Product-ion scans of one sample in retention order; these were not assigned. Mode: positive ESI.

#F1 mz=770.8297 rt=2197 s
MZ,intensity (%)
104.1107,2
136.9440,2
164.0109,5
184.0737,100
185.0745,4
226.9499,22
228.9571,4
294.9421,7
339.2879,2
362.9277,8
367.2526,2
430.9123,10
498.9028,3
502.8644,2
512.3888,2
628.5293,2
711.5364,3

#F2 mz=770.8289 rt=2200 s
MZ,intensity (%)
98.9890,2
104.1075,3
123.0868,3
158.9637,3
164.0042,3
168.0719,3
184.0737,100
185.0760,5
200.9520,3
226.9519,30
286.9965,3
294.9391,8
295.0959,3
298.8531,2
337.2692,3
362.2740,2
362.8533,2
362.9297,14
369.1128,3
370.1200,2
430.9079,7
431.9167,2
498.9119,4
584.5145,3

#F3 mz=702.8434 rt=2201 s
MZ,intensity (%)
125.1336,7
158.9623,8
221.1184,7
226.9527,100
228.9631,8
252.8780,8
270.9803,8
294.9426,18
296.0923,7
313.2711,10
339.2927,18
340.3015,8
362.9262,30
364.2545,9
365.2852,7
385.2206,8
421.2335,7
423.2330,8
426.2697,9
430.9136,40
441.1603,10
498.9066,21
521.4249,14
522.4238,8
563.5382,54
564.5397,23
565.5578,11
566.8844,16

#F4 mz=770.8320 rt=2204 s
MZ,intensity (%)
122.9698,3
125.0046,2
129.9819,2
137.1348,2
146.9849,3
158.9634,9
164.0092,4
183.8488,2
184.0729,100
185.0775,7
226.9511,27
239.2425,3
286.9867,4
294.9382,8
312.3074,3
362.9250,14
364.9340,3
430.9186,8
499.8977,3
500.9353,2
629.5460,2
709.5113,4
712.5268,3
714.5540,2
768.6137,3

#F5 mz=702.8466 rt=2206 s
MZ,intensity (%)
111.1246,6
135.1180,9
155.1771,5
158.9643,13
197.1882,5
225.2533,5
226.9520,100
247.2402,6
281.1322,5
281.2889,5
294.9448,12
295.1096,5
313.2745,9
325.2903,5
339.2868,9
341.2171,5
359.0226,5
362.9296,13
364.9241,5
404.2889,5
430.9163,8
440.3545,5
498.8963,7
521.4197,9
563.5411,18
564.5398,12
700.3908,5
700.4444,5

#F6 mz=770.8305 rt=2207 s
MZ,intensity (%)
146.9865,2
158.9654,4
164.0112,2
184.0735,100
185.0754,10
195.0024,2
204.0891,2
224.1833,3
226.9517,26
227.9554,6
241.1008,2
264.2697,4
294.9391,13
338.3482,2
362.9262,6
381.2501,3
430.9128,5
433.0745,2
498.9068,5
505.3735,3
625.5735,2
629.5386,2
710.5431,2
711.5396,2

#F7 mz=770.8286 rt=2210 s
MZ,intensity (%)
124.9997,2
146.9805,2
158.9662,4
164.0073,2
184.0738,100
185.0741,4
195.0045,2
226.9516,21
294.9403,9
362.9278,12
430.9167,11
499.9061,2
627.5327,3
631.5757,2

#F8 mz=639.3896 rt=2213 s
MZ,intensity (%)
135.0866,31
153.0028,22
158.9663,24
171.0184,31
226.9544,100
244.1424,35
283.2622,28
375.2370,38
387.0964,34
391.3074,41
577.4168,32
637.1252,32
637.3973,22

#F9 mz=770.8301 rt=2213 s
MZ,intensity (%)
120.9651,2
146.0011,2
158.9663,8
164.0084,2
183.2106,2
184.0744,100
185.0763,5
226.9516,24
227.9544,3
264.9232,2
286.9972,2
294.9395,11
362.9284,17
413.2664,2
430.2903,2
430.9177,10
498.9009,3
564.5349,2
566.8724,2
587.5251,3
631.5912,2
709.5160,3
711.5671,3
768.5837,3

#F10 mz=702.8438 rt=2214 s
MZ,intensity (%)
93.0681,4
97.0647,4
97.1008,4
135.0033,4
137.1302,4
149.1362,4
158.9638,13
164.0057,5
184.0765,5
207.9987,4
223.0652,4
225.0374,4
226.9528,100
227.9589,4
239.0885,4
267.2551,4
294.9406,5
313.2693,4
339.2903,17
362.9254,18
397.2729,6
430.9123,11
498.9170,6
521.4175,8
561.5215,5
563.5392,23
564.5394,9
699.3814,4

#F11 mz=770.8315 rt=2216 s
MZ,intensity (%)
184.0740,100
185.0781,7
226.9513,36
228.9570,7
294.9381,16
347.3342,7
362.9218,34
363.9256,5
369.1182,10
430.9157,71
431.9115,10
443.1588,8
454.7532,7
498.9002,23
499.8987,5
566.8879,27
628.5237,5
630.5444,5
634.8637,11
702.8481,7
768.5803,14

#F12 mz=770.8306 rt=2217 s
MZ,intensity (%)
104.1101,2
158.9629,8
181.1652,2
184.0734,100
185.0762,7
185.1262,3
194.9967,3
196.0199,3
226.9506,48
286.9914,2
294.9415,8
295.9416,3
341.3047,2
361.2576,2
362.9261,11
363.9382,3
430.9127,9
498.9129,3
626.5234,2
629.5282,2
710.5134,3
711.5191,3
768.5925,2

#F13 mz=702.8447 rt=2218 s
MZ,intensity (%)
109.1028,7
134.0921,6
135.1211,8
149.0439,7
158.9612,29
177.1121,6
195.0051,6
209.2249,8
226.9513,100
227.9608,12
242.9381,8
248.2417,7
266.2807,8
277.2051,7
294.9416,32
297.0887,8
299.0661,7
339.2917,17
355.0714,7
362.9240,40
364.3089,7
430.9108,23
438.3054,8
498.9073,8
521.4333,8
563.5417,36
564.5425,14
699.3648,7

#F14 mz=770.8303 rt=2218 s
MZ,intensity (%)
158.9662,6
184.0741,100
184.1158,2
185.0748,6
195.0051,3
226.9519,22
294.9427,6
314.0844,2
362.9269,11
430.9150,7
498.8996,2
768.5961,2

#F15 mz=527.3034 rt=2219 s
MZ,intensity (%)
115.0747,8
155.0136,7
158.9624,8
169.0486,16
200.9504,9
211.1297,54
212.1376,9
226.9509,7
273.0956,8
288.1198,7
341.3162,7
342.3087,5
348.2019,8
357.1898,70
358.1969,14
359.2056,5
381.2572,100
382.2649,19
383.2756,11
393.2041,6
435.2331,8
525.2468,11
525.2897,20

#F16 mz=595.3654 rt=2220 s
MZ,intensity (%)
120.9890,69
158.9665,100
251.1324,59
319.2187,66
342.9973,59
413.3025,59
525.2871,84
593.4283,41

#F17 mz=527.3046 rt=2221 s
MZ,intensity (%)
131.0747,5
133.0879,6
140.1410,6
141.1668,5
169.0495,10
171.0495,4
187.0567,7
193.1214,5
194.1177,5
205.0839,5
210.1926,5
210.9225,5
211.1316,89
212.1339,8
227.2017,6
229.1467,6
242.9445,5
340.3069,4
341.3049,5
357.1900,100
358.1931,17
359.1946,6
381.2603,94
382.2663,26
383.2673,8
483.1348,5
525.2856,19
525.7209,5

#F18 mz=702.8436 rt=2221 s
MZ,intensity (%)
100.1159,7
109.1021,12
121.1050,7
135.1096,7
158.9628,17
184.0791,8
186.0881,7
222.2405,7
226.9522,100
227.9541,10
280.2761,8
282.2904,11
294.9381,14
303.0303,6
321.1472,7
353.0908,8
362.9241,19
363.9247,12
364.2605,7
429.2966,7
430.9096,12
452.9403,7
498.9061,9
507.4139,7
522.4161,10
563.5435,32
564.5403,13
565.5565,6

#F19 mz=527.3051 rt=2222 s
MZ,intensity (%)
109.0965,2
134.0899,2
154.1285,2
168.7892,2
169.0480,14
170.0471,2
187.0571,10
193.1208,3
206.0703,3
211.1303,76
212.1321,10
213.1385,3
229.1411,5
252.8810,2
284.3351,2
296.9653,2
302.1862,3
323.1455,2
339.1803,3
357.1902,100
357.2707,4
358.1918,24
359.1920,8
381.2619,99
382.2658,18
383.2658,5
521.2485,3
525.2874,8

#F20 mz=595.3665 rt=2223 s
MZ,intensity (%)
98.9869,100
184.0672,79
269.2610,59
293.2387,69
382.1707,65
505.2123,76

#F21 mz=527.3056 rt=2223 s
MZ,intensity (%)
169.0482,19
170.0518,4
187.0578,7
193.1216,3
211.1309,92
212.1351,11
229.1412,4
357.1893,89
358.1916,16
359.1914,4
381.2620,100
382.2640,16
383.2664,5
525.2892,5

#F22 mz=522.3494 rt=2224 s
MZ,intensity (%)
93.0719,3
97.0619,2
99.0760,4
105.0699,5
107.0840,4
111.0513,5
111.0757,4
129.0563,10
130.0589,4
135.1169,17
146.9877,4
153.1278,100
154.1313,16
164.0897,7
171.1387,50
172.1432,20
177.1094,3
187.0535,3
189.1491,4
191.1536,3
211.1280,9
223.1335,4
298.2688,3
357.1949,4
381.2584,4
455.2917,4
520.5840,4

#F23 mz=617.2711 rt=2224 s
MZ,intensity (%)
121.1027,8
149.0124,7
215.1042,10
227.2035,7
253.8780,7
283.2565,7
296.1537,8
297.1128,7
329.1748,7
336.9185,8
345.2351,7
379.1725,100
380.1752,21
381.1777,7
385.2284,5
419.1626,6
467.1373,8
467.2352,11
490.5050,7
549.3025,42
550.2971,14
551.3073,6
614.3593,12

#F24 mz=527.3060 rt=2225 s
MZ,intensity (%)
169.0477,17
187.0575,11
211.1309,98
212.1342,13
229.1423,3
357.1898,98
358.1929,19
359.1953,2
381.2620,100
382.2653,21
383.2669,3

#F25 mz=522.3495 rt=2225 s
MZ,intensity (%)
83.0847,4
95.0873,5
101.0594,4
108.0978,5
109.1009,4
111.0805,4
111.1136,8
112.0804,4
123.1176,4
129.0560,10
135.1163,32
136.1201,7
147.0679,4
151.1096,4
153.1275,100
154.1315,8
155.1300,5
164.0985,4
170.9792,4
171.1379,56
172.1421,25
184.0781,4
189.0727,4
189.1509,11
193.0912,4
211.1301,8
344.9923,4
381.2586,10

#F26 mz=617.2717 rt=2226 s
MZ,intensity (%)
158.9649,5
215.1014,5
227.2003,9
264.2729,5
277.1490,5
280.9022,5
297.0980,5
379.1704,100
380.1736,22
381.1764,4
386.2515,6
392.3364,5
403.2344,4
467.2376,10
468.2503,14
481.2530,4
515.3682,5
549.3026,46
549.5511,5
550.3033,13
551.3023,4
614.4138,5

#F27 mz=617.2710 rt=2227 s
MZ,intensity (%)
115.0789,5
179.0704,5
204.0904,5
283.0229,5
379.1705,100
380.1758,25
385.2283,7
467.2406,7
467.2793,6
469.2715,6
549.2989,44
550.3060,15
551.2858,4
551.3170,4

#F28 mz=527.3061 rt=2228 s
MZ,intensity (%)
169.0470,12
187.0579,10
211.1313,69
212.1351,8
229.1416,3
357.1892,81
358.1915,17
359.1986,3
381.2625,100
382.2656,28
383.2680,3

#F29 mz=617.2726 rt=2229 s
MZ,intensity (%)
135.0079,6
139.0063,5
149.0147,4
215.1160,6
227.0565,5
227.1989,5
233.1067,5
242.9227,5
326.9780,6
345.1364,5
379.1724,100
380.1706,33
381.1799,9
383.1471,5
385.2303,4
413.2542,4
426.2080,5
467.1804,5
467.2289,10
549.3011,49
550.3043,9
551.3136,24
571.3307,5

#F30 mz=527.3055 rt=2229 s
MZ,intensity (%)
169.0475,13
187.0587,11
211.1315,73
212.1348,12
229.1416,3
357.1891,79
358.1921,19
359.1967,2
381.2617,100
382.2653,24
383.2689,3
525.2867,2

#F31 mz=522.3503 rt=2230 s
MZ,intensity (%)
52.0641,4
95.0844,5
97.0649,6
109.0986,4
110.0582,4
111.0428,5
111.1155,3
115.0746,8
129.0567,13
135.1168,46
136.1215,6
147.0611,3
148.0652,5
149.1338,4
153.1278,87
154.1297,15
171.1391,100
172.1430,7
177.0922,6
189.1537,3
211.1277,5
252.8708,4
291.0703,4
339.2878,4
341.2955,3
357.1916,11
381.2641,8

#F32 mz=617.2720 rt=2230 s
MZ,intensity (%)
184.0834,4
226.9426,6
283.2900,4
294.1213,5
334.1250,5
345.2321,3
348.9034,6
378.6686,4
379.1721,100
380.1747,14
381.1670,4
381.1956,5
397.1759,4
467.2363,9
548.6424,5
549.2985,37
549.3675,6
550.3018,7
615.3774,5

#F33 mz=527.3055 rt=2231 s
MZ,intensity (%)
169.0474,16
187.0590,10
188.0621,2
211.1317,79
212.1350,12
229.1436,3
357.1889,100
358.1918,23
381.2618,96
382.2645,20
383.2680,4

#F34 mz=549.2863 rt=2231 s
MZ,intensity (%)
104.9930,2
149.0169,4
215.1101,3
233.1125,7
379.1728,100
380.1739,19
381.1739,3

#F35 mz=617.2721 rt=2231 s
MZ,intensity (%)
213.0096,6
226.9530,4
236.2379,7
345.2379,9
379.1731,100
380.1759,20
381.1695,8
467.2411,21
481.2613,7
549.3007,37
550.3111,19

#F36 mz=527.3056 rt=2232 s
MZ,intensity (%)
169.0472,14
187.0590,12
193.1175,2
211.1313,86
212.1338,16
213.1346,5
229.1404,4
239.1678,2
341.2987,2
357.1887,100
358.1937,19
359.1918,5
381.2621,92
382.2650,26
383.2682,4
423.2756,2
525.2958,4

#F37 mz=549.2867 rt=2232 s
MZ,intensity (%)
104.9958,2
119.0481,2
123.0758,3
133.0860,2
149.0197,3
165.0847,2
210.1176,3
211.0670,2
215.0988,3
226.9417,2
233.1133,7
234.1246,2
235.1026,2
248.2136,2
253.1437,2
274.1317,3
278.1530,2
305.1455,2
306.9091,2
345.2346,3
376.2466,2
379.1703,100
380.1759,24
381.1143,2
381.1819,5
397.1882,2
403.2343,3
516.7506,2

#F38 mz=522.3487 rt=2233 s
MZ,intensity (%)
95.0873,11
107.0852,20
111.0471,9
111.0807,8
129.0555,14
135.0033,8
135.1163,27
136.1215,9
147.0647,9
153.1281,63
153.1649,13
154.1301,8
171.1379,100
172.1391,9
180.0324,8
211.1352,14
213.1781,11
223.0861,8
227.1974,9
250.8741,8
357.1942,8
381.2596,8

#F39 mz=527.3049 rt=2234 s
MZ,intensity (%)
129.0497,3
131.9184,3
151.0388,3
153.1313,2
154.1361,4
169.0467,20
183.0948,5
187.0577,15
194.1261,3
206.0105,4
211.1312,84
212.1357,15
226.9541,2
229.1438,3
339.1942,3
357.1891,100
358.0853,3
358.1895,20
359.1943,5
381.2631,92
381.4445,3
382.2622,32
383.2643,3
384.2813,2
385.2187,2
386.2205,3
525.2867,5

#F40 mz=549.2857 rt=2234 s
MZ,intensity (%)
121.0678,4
121.1072,4
147.0818,7
148.0021,4
149.0211,5
166.0929,4
193.0541,4
209.0468,4
233.1116,11
247.2026,3
271.0983,4
292.2301,3
293.1436,3
339.1636,5
345.2391,7
351.1418,4
352.1313,4
379.1711,100
380.1773,31
381.1788,7
386.2439,4
393.2588,4
403.2185,4
413.2825,4
461.2622,3
461.3369,4
481.2667,3
482.2812,4

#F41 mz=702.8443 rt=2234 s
MZ,intensity (%)
95.0874,7
125.1003,5
129.9865,6
135.1166,5
141.1644,5
147.0650,5
158.9631,20
184.0790,6
219.2037,6
226.9520,100
227.9548,14
240.0954,9
294.9401,26
297.0741,6
299.0640,9
308.2966,8
339.2871,10
339.3321,6
340.2803,6
357.0626,8
360.0408,6
362.9291,18
363.9223,9
521.4155,13
561.5236,6
563.5374,15
564.5444,10
569.3367,7

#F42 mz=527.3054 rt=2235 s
MZ,intensity (%)
108.0937,6
110.0999,5
140.1480,5
169.0466,12
187.0576,16
211.1324,79
212.1320,11
233.0429,7
260.0392,7
293.1400,5
329.1594,4
340.2834,5
357.1879,78
358.1928,20
359.2015,7
381.2616,100
382.2648,32
383.2755,5
423.2749,5
482.4094,6
524.6025,4
525.2878,12
525.3544,7

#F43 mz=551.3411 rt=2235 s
MZ,intensity (%)
104.9925,11
106.0485,10
138.9782,9
149.0142,9
210.0521,9
223.0622,9
226.9540,6
233.1112,6
234.1126,9
265.9597,9
279.1254,10
292.2419,9
320.2568,9
324.0971,10
345.2422,13
348.2593,7
351.1382,13
379.1712,100
380.1728,22
381.1764,12
481.2650,10
519.3527,9
549.3017,9

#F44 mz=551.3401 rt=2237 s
MZ,intensity (%)
126.0673,18
144.9266,17
158.9616,17
200.9551,13
210.0483,15
215.1043,14
233.1158,26
245.1841,14
257.1519,16
264.9262,15
271.1548,15
271.2585,16
344.8593,17
345.2500,37
346.2085,14
351.1330,12
379.1700,100
380.1757,33
417.1313,15
461.2682,15
481.2548,31

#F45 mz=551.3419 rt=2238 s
MZ,intensity (%)
115.0555,32
233.1128,38
233.9393,32
236.9292,33
345.2415,23
351.1376,28
352.1422,23
352.2580,33
379.1696,100
465.2442,35
481.2525,23

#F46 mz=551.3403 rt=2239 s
MZ,intensity (%)
119.9523,76
128.1544,100
128.9480,92
223.1009,88
293.1367,80
298.9940,88
345.2415,60
351.1381,88
379.1746,52
412.3005,76
481.2548,64
503.2376,88
549.0246,92

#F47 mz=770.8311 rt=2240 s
MZ,intensity (%)
123.0449,3
125.0056,2
146.9839,2
158.9618,7
164.0108,2
169.1951,2
184.0737,100
185.0741,5
190.9173,3
226.9515,23
233.1705,3
293.1129,2
294.9402,11
328.1368,2
336.9262,2
362.9253,17
430.9123,5
431.9332,2
432.9185,2
498.9044,2
536.4172,4
635.8505,2
709.5079,2
711.5372,2
712.5370,3

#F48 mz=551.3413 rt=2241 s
MZ,intensity (%)
125.1369,57
133.0787,62
158.9652,49
181.0824,54
200.9560,51
244.1236,54
272.1960,51
336.9260,100
349.1900,51
351.1282,51
352.1386,51
379.1685,59
481.2828,46
482.2574,54

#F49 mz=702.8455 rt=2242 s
MZ,intensity (%)
109.1078,5
113.1291,4
153.1280,5
158.9641,26
159.9769,4
162.1344,5
184.0735,7
226.9525,100
227.9610,5
265.2565,4
279.2750,5
294.9394,26
299.0642,6
313.2728,7
336.9224,4
339.2888,10
341.0263,5
355.0726,7
356.0713,5
362.9302,28
371.0992,10
372.1080,5
429.0950,6
430.9182,11
521.4224,6
561.5220,6
563.5401,24
564.5425,9

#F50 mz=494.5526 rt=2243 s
MZ,intensity (%)
158.9637,100
175.0935,32
226.9483,24
270.3162,24
275.1070,22
299.2553,28
308.1678,22
449.6791,26
492.5507,22

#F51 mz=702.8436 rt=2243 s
MZ,intensity (%)
90.9746,5
111.1163,4
113.1333,4
137.1348,5
158.9656,17
183.2104,5
185.0749,5
200.9531,4
226.9519,100
294.9393,10
301.0536,4
307.3167,4
339.2851,7
340.2941,7
355.0659,15
356.0630,5
357.0595,6
362.9277,19
371.1063,7
430.9077,8
508.3459,5
521.4087,8
561.5281,8
562.5461,4
563.5421,21
564.5433,12
569.1039,5
590.4277,4

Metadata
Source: Pseudomonas aeruginosa
Mass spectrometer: maXis
Preparation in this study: Bacterial cultures extracted and analysed by LC-MS/MS on a Bruker maXis qTOF.
Strain: PAO1
Genotype: wild type
Dataset: Paeruginosa PAO1 - PhzF2 metabolomics
